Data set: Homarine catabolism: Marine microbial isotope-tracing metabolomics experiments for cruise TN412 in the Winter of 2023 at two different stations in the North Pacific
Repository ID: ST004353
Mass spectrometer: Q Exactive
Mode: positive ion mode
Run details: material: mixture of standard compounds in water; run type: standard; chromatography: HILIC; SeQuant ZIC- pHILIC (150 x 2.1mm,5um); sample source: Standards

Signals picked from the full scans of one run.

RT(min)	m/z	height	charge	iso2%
4.63	122.071	2.4e5	-	-
4.63	136.087	1.1e5	-	-
4.63	151.098	8.6e4	-	-
4.63	163.098	6.1e4	-	-
4.63	167.093	6.1e4	-	-
4.63	154.098	5.3e4	-	-
4.63	139.087	4.2e4	-	-
4.63	148.087	4.1e4	-	-
4.63	87.092	3.7e4	-	-
4.63	93.045	3.2e4	-	-
4.64	292.014	1.4e5	-	-
4.64	135.102	4.4e4	-	-
4.64	199.181	3.7e4	-	-
4.64	114.128	3.4e4	-	-
4.64	354.099	3.0e4	-	-
4.64	230.140	3.0e4	-	-
4.66	103.087	2.9e5	-	-
4.66	220.133	8.1e4	-	-
4.66	76.040	5.4e4	-	-
4.66	108.081	3.4e4	-	-
4.67	223.097	4.4e4	-	-
4.69	239.149	3.4e4	-	-
4.71	182.118	7.0e4	-	-
4.71	256.166	5.5e4	-	-
4.71	228.123	3.2e4	-	-
4.71	175.098	3.0e4	-	-
4.72	103.087	2.9e5	-	-
4.72	142.098	4.9e4	-	-
4.72	101.035	4.4e4	-	-
4.72	67.042	3.4e4	-	-
4.74	112.175	7.1e4	-	-
4.74	335.158	3.4e4	-	-
4.75	112.049	5.2e4	-	-
4.75	392.288	4.1e4	-	-
4.77	138.043	5.4e4	-	-
4.77	217.089	4.7e4	-	-
4.77	315.301	3.9e4	-	-
4.78	193.095	8.5e4	-	-
4.80	178.123	6.5e4	-	-
4.80	159.028	5.1e4	-	-
4.80	366.374	3.5e4	-	-
4.80	186.222	3.2e4	-	-
4.80	310.310	3.2e4	-	-
4.81	102.055	3.4e4	-	-
4.83	154.086	9.2e4	-	-
4.83	313.996	6.0e4	-	-
4.83	112.421	4.6e4	-	-
4.83	97.089	4.3e4	-	-
4.84	226.053	3.8e4	-	-
4.86	158.154	4.3e4	-	-
4.86	105.045	4.2e4	-	-
4.86	106.066	3.3e4	-	-
4.86	355.934	3.2e4	-	-
4.87	149.117	4.0e4	-	-
4.89	294.952	2.1e5	-	-
4.89	152.047	3.7e4	-	-
4.89	239.149	3.1e4	-	-
4.90	340.348	4.7e4	-	-
4.90	99.092	3.7e4	-	-
4.90	215.088	3.3e4	-	-
4.92	103.087	2.1e5	-	-
4.92	94.546	4.0e4	-	-
4.92	124.044	3.8e4	-	-
4.93	235.081	5.8e4	-	-
4.93	236.073	5.6e4	-	-
4.93	226.180	4.1e4	-	-
4.93	126.103	3.5e4	-	-
4.95	179.093	5.9e4	-	-
4.95	138.103	5.6e4	-	-
4.95	112.421	4.2e4	-	-
4.95	310.311	3.9e4	-	-
4.95	428.276	3.8e4	-	-
4.95	109.102	3.6e4	-	-
4.98	316.189	6.7e4	-	-
4.98	84.045	3.6e4	-	-
4.98	96.056	3.2e4	-	-
4.98	115.095	3.0e4	-	-
4.99	259.148	4.2e4	-	-
4.99	91.042	3.8e4	-	-
5.01	212.061	4.8e4	-	-
5.01	112.421	4.3e4	-	-
5.01	362.093	3.5e4	-	-
5.01	492.324	3.4e4	-	-
5.01	102.034	3.3e4	-	-
5.01	117.103	3.3e4	-	-
5.01	96.045	3.2e4	-	-
5.01	112.062	3.0e4	-	-
5.02	329.280	3.9e4	-	-
5.04	130.086	5.1e4	-	-
5.04	153.139	3.3e4	-	-
5.05	405.200	4.9e4	-	-
5.05	97.040	3.4e4	-	-
5.07	125.090	3.9e4	-	-
5.07	144.077	3.7e4	-	-
5.08	223.097	4.7e4	-	-
5.08	85.040	3.2e4	-	-
5.10	154.097	5.8e4	-	-
5.10	123.067	5.1e4	-	-
5.10	338.056	4.7e4	-	-
5.10	199.169	4.6e4	-	-
5.10	163.098	4.2e4	-	-
5.10	153.077	4.1e4	-	-
5.10	87.092	3.7e4	-	-
5.10	257.151	3.4e4	-	-
5.11	335.978	6.5e4	-	-
5.11	279.159	4.5e4	-	-
5.11	313.143	4.5e4	-	-
5.11	102.055	3.3e4	-	-
5.11	392.288	3.1e4	-	-
5.13	230.248	6.5e4	-	-
5.13	241.004	3.8e4	-	-
5.13	233.075	3.5e4	-	-
5.14	473.198	1.9e5	1	-
5.14	173.081	1.1e5	-	-
5.14	82.538	6.9e4	-	-
5.14	268.104	4.3e4	-	-
5.14	98.985	4.3e4	-	-
5.14	315.301	4.0e4	-	-
5.14	231.239	3.7e4	-	-
5.14	95.044	3.6e4	-	-
5.16	195.123	5.3e4	-	-
5.16	115.095	4.4e4	-	-
5.17	226.180	3.5e4	-	-
5.19	177.055	4.5e4	-	-
5.21	212.074	7.7e4	-	-
5.21	312.112	6.6e4	-	-
5.21	257.267	6.0e4	-	-
5.21	91.051	4.1e4	-	-
5.22	144.102	7.0e4	-	-
5.22	385.102	5.5e4	-	-
5.22	250.051	3.7e4	-	-
5.22	112.200	3.7e4	-	-
5.24	128.082	9.7e4	-	-
5.24	112.175	6.5e4	-	-
5.24	60.065	4.7e4	-	-
5.24	117.103	3.6e4	-	-
5.25	210.059	4.7e4	-	-
5.25	123.980	3.5e4	-	-
5.26	234.159	3.1e5	1	-
5.26	160.062	8.4e4	-	-
5.26	111.805	6.7e4	-	-
5.26	140.107	5.6e4	-	-
5.28	72.081	1.4e5	-	-
5.28	136.179	5.7e4	-	-
5.30	161.096	7.3e4	-	-
5.30	217.089	5.2e4	-	-
5.30	94.041	5.0e4	-	-
5.30	84.045	4.1e4	-	-
5.31	109.051	8.8e4	-	-
5.31	338.056	4.2e4	-	-
5.33	431.100	3.4e5	-	-
5.33	387.045	1.0e5	-	-
5.33	135.651	9.9e4	-	-
5.33	136.475	9.6e4	-	-
5.33	177.088	8.2e4	-	-
5.33	473.397	7.0e4	-	-
5.33	313.997	5.9e4	-	-
5.33	135.945	5.2e4	-	-
5.33	366.212	5.2e4	-	-
5.33	112.421	5.1e4	-	-
5.33	158.044	4.8e4	-	-
5.33	123.935	3.3e4	-	-
5.33	227.188	3.2e4	-	-
5.34	347.150	1.0e5	-	-
5.34	122.007	5.7e4	-	-
5.34	408.024	5.6e4	-	-
5.34	215.088	5.1e4	-	-
5.34	489.106	4.4e4	-	-
5.36	103.087	2.8e5	-	-
5.36	137.082	2.1e5	-	-
5.36	163.098	1.5e5	-	-
5.36	149.082	1.2e5	-	-
5.36	152.082	1.0e5	-	-
5.36	99.075	7.0e4	-	-
5.36	186.944	4.3e4	-	-
5.36	82.538	4.0e4	-	-
5.37	234.185	6.3e4	-	-
5.37	335.978	5.0e4	-	-
5.37	236.073	4.3e4	-	-
5.39	444.096	8.4e4	-	-
5.39	349.144	8.0e4	-	-
5.39	135.054	4.8e4	-	-
5.39	94.546	4.2e4	-	-
5.39	112.200	3.8e4	-	-
5.40	100.076	1.6e5	-	-
5.40	149.117	5.0e4	-	-
5.40	97.040	3.5e4	-	-
5.42	95.044	5.4e4	-	-
5.42	172.123	4.6e4	-	-
5.43	318.166	6.8e4	-	-
5.43	195.996	6.7e4	-	-
5.45	107.071	4.0e4	-	-
5.48	135.102	4.9e4	-	-
5.48	213.094	4.6e4	-	-
5.48	168.946	3.7e4	-	-
5.48	89.060	3.7e4	-	-
5.49	365.207	3.9e4	-	-
5.49	159.030	3.7e4	-	-
5.51	115.095	4.2e4	-	-
5.51	88.051	3.9e4	-	-
5.51	239.148	3.0e4	-	-
5.53	105.045	4.5e4	-	-
5.53	257.267	4.1e4	-	-
5.54	499.102	1.1e5	-	-
5.54	76.040	3.2e4	-	-
5.56	249.121	1.2e5	-	-
5.56	236.073	3.6e4	-	-
5.56	279.159	3.6e4	-	-
5.57	73.066	4.8e4	-	-
5.57	106.066	4.7e4	-	-
5.59	82.538	6.2e4	-	-
5.59	95.050	5.6e4	-	-
5.59	313.144	4.2e4	-	-
5.60	137.082	2.1e5	-	-
5.60	154.098	1.8e5	-	-
5.60	151.098	1.5e5	-	-
5.60	167.093	1.1e5	-	-
5.60	126.103	7.5e4	-	-
5.60	115.087	7.1e4	-	-
5.60	99.075	6.1e4	-	-
5.60	297.049	5.1e4	-	-
5.60	135.067	4.9e4	-	-
5.60	98.061	4.5e4	-	-
5.60	142.098	4.4e4	-	-
5.60	148.087	4.3e4	-	-
5.60	174.113	4.2e4	-	-
5.60	107.061	3.5e4	-	-
5.62	101.035	4.0e4	-	-
5.62	340.349	3.2e4	-	-
5.63	451.401	8.9e4	-	-
5.63	383.972	5.3e4	-	-
5.63	114.383	4.4e4	-	-
5.63	130.061	3.3e4	-	-
5.65	172.884	2.6e5	-	-
5.65	119.082	1.3e5	-	-
5.65	337.036	3.7e4	-	-
5.65	223.097	3.7e4	-	-
5.66	87.045	1.9e5	-	-
5.66	353.936	6.6e4	-	-
5.66	172.120	4.4e4	-	-
5.66	71.061	3.0e4	-	-
5.68	228.123	6.2e4	-	-
5.68	114.130	5.5e4	-	-
5.68	115.123	4.7e4	-	-
5.68	97.089	4.3e4	-	-
5.69	116.071	1.9e5	-	-
5.69	477.106	1.7e5	-	-
5.69	114.383	6.6e4	-	-
5.69	113.751	6.4e4	-	-
5.69	474.201	4.7e4	-	-
5.69	112.175	4.1e4	-	-
5.69	85.040	3.6e4	-	-
5.71	155.093	1.2e5	-	-
5.71	179.093	8.4e4	-	-
5.71	117.103	5.2e4	-	-
5.71	129.066	4.4e4	-	-
5.71	407.266	4.3e4	-	-
5.71	123.982	3.1e4	-	-
5.72	422.100	8.9e4	-	-
5.72	112.050	4.2e4	-	-
5.72	112.025	3.6e4	-	-
5.72	327.149	3.2e4	-	-
5.74	249.107	1.1e5	-	-
5.74	70.066	8.7e4	-	-
5.75	325.154	9.8e4	-	-
5.75	112.062	6.8e4	-	-
5.75	352.198	4.0e4	-	-
5.75	386.029	3.7e4	-	-
5.75	139.087	3.6e4	-	-
5.77	409.105	1.3e5	-	-
5.77	290.269	6.5e4	-	-
5.77	97.040	5.3e4	-	-
5.77	164.136	3.8e4	-	-
5.79	114.119	1.6e5	-	-
5.79	198.185	4.9e4	-	-
5.79	212.033	4.4e4	-	-
5.79	172.097	4.1e4	-	-
5.79	112.421	4.0e4	-	-
5.79	108.081	3.8e4	-	-
5.80	407.266	4.3e4	-	-
5.80	228.232	4.1e4	-	-
5.80	150.027	3.4e4	-	-
5.82	158.030	5.6e4	-	-
5.82	216.096	3.9e4	-	-
5.82	86.072	3.3e4	-	-
5.83	325.038	4.4e4	-	-
5.83	215.164	3.6e4	-	-
5.83	96.045	3.1e4	-	-
5.85	96.081	8.6e4	-	-
5.85	313.996	5.9e4	-	-
5.85	107.967	4.2e4	-	-
5.86	97.065	3.0e4	-	-
5.88	366.212	4.5e4	-	-
5.88	298.097	4.5e4	-	-
5.89	112.175	5.7e4	-	-
5.89	365.207	4.4e4	-	-
5.89	340.348	4.1e4	-	-
5.89	199.181	3.0e4	-	-
5.91	113.110	2.4e5	-	-
5.91	400.244	9.4e4	-	-
5.92	195.996	6.1e4	-	-
5.92	135.102	3.9e4	-	-
5.92	171.065	3.3e4	-	-
5.94	199.169	5.1e4	-	-
5.94	223.097	4.0e4	-	-
5.95	341.104	6.2e4	-	-
5.95	112.051	5.9e4	-	-
5.95	112.421	5.2e4	-	-
5.95	98.985	3.9e4	-	-
5.95	163.076	3.6e4	-	-
5.95	362.093	3.2e4	-	-
5.97	428.276	3.9e4	-	-
5.97	112.200	3.3e4	-	-
5.97	154.086	3.1e4	-	-
5.97	245.096	3.1e4	-	-
5.97	334.944	3.0e4	-	-
6.00	343.296	4.9e4	-	-
6.00	424.264	3.0e4	-	-
6.01	383.218	7.6e4	-	-
6.01	241.004	5.1e4	-	-
6.01	112.421	4.8e4	-	-
6.03	175.098	3.5e5	-	-
6.03	113.071	3.5e5	-	-
6.03	138.066	3.0e5	-	-
6.03	155.093	3.0e5	-	-
6.03	167.093	2.9e5	-	-
6.03	139.098	2.7e5	-	-
6.03	232.120	2.7e5	-	-
6.03	166.098	2.6e5	-	-
6.03	148.087	2.6e5	-	-
6.03	126.066	2.6e5	-	-
6.03	165.077	2.5e5	-	-
6.03	181.109	2.5e5	-	-
6.03	165.114	2.4e5	-	-
6.03	178.109	2.4e5	-	-
6.03	150.103	2.3e5	-	-
6.03	128.082	2.3e5	-	-
6.03	117.066	2.3e5	-	-
6.03	141.077	2.2e5	-	-
6.03	99.067	2.2e5	-	-
6.03	127.087	2.1e5	-	-
6.03	108.056	2.1e5	-	-
6.03	191.093	2.0e5	-	-
6.03	109.076	1.9e5	-	-
6.03	102.067	1.7e5	-	-
6.03	188.093	1.7e5	-	-
6.03	189.114	1.7e5	-	-
6.03	89.072	1.6e5	-	-
6.03	234.135	1.6e5	-	-
6.03	134.071	1.6e5	-	-
6.03	100.051	1.6e5	-	-
6.03	126.103	1.6e5	-	-
6.03	138.103	1.5e5	-	-
6.03	156.077	1.4e5	-	-
6.03	111.092	1.4e5	-	-
6.03	164.082	1.3e5	-	-
6.03	131.082	1.3e5	-	-
6.03	139.087	1.3e5	-	-
6.03	195.088	1.3e5	-	-
6.03	153.077	1.3e5	-	-
6.03	135.067	1.3e5	-	-
6.03	233.114	1.2e5	-	-
6.03	115.087	1.1e5	-	-
6.03	116.082	1.1e5	-	-
6.03	107.061	1.1e5	-	-
6.03	123.056	9.7e4	-	-
6.03	100.040	9.6e4	-	-
6.03	96.056	9.4e4	-	-
6.03	87.092	8.3e4	-	-
6.03	121.076	7.9e4	-	-
6.03	230.140	7.9e4	-	-
6.03	144.077	7.8e4	-	-
6.03	151.087	7.8e4	-	-
6.03	236.114	7.6e4	-	-
6.03	111.067	7.2e4	-	-
6.03	99.092	7.1e4	-	-
6.03	245.151	7.0e4	-	-
6.03	120.056	6.4e4	-	-
6.03	85.040	6.3e4	-	-
6.03	141.066	6.0e4	-	-
6.03	142.061	6.0e4	-	-
6.03	257.150	5.7e4	-	-
6.03	100.087	4.9e4	-	-
6.03	93.045	4.5e4	-	-
6.03	68.050	3.9e4	-	-
6.03	108.058	3.4e4	-	-
6.04	383.400	5.8e4	-	-
6.04	141.114	3.2e4	-	-
6.09	124.044	4.0e4	-	-
6.09	91.042	3.5e4	-	-
6.09	217.089	3.4e4	-	-
6.10	360.324	3.1e4	-	-
6.13	112.201	3.1e4	-	-
6.15	241.155	1.4e5	-	-
6.15	110.097	7.3e4	-	-
6.15	506.040	3.6e4	-	-
6.15	282.030	3.6e4	-	-
6.15	355.934	3.0e4	-	-
6.16	62.061	2.8e5	-	-
6.16	119.082	1.0e5	-	-
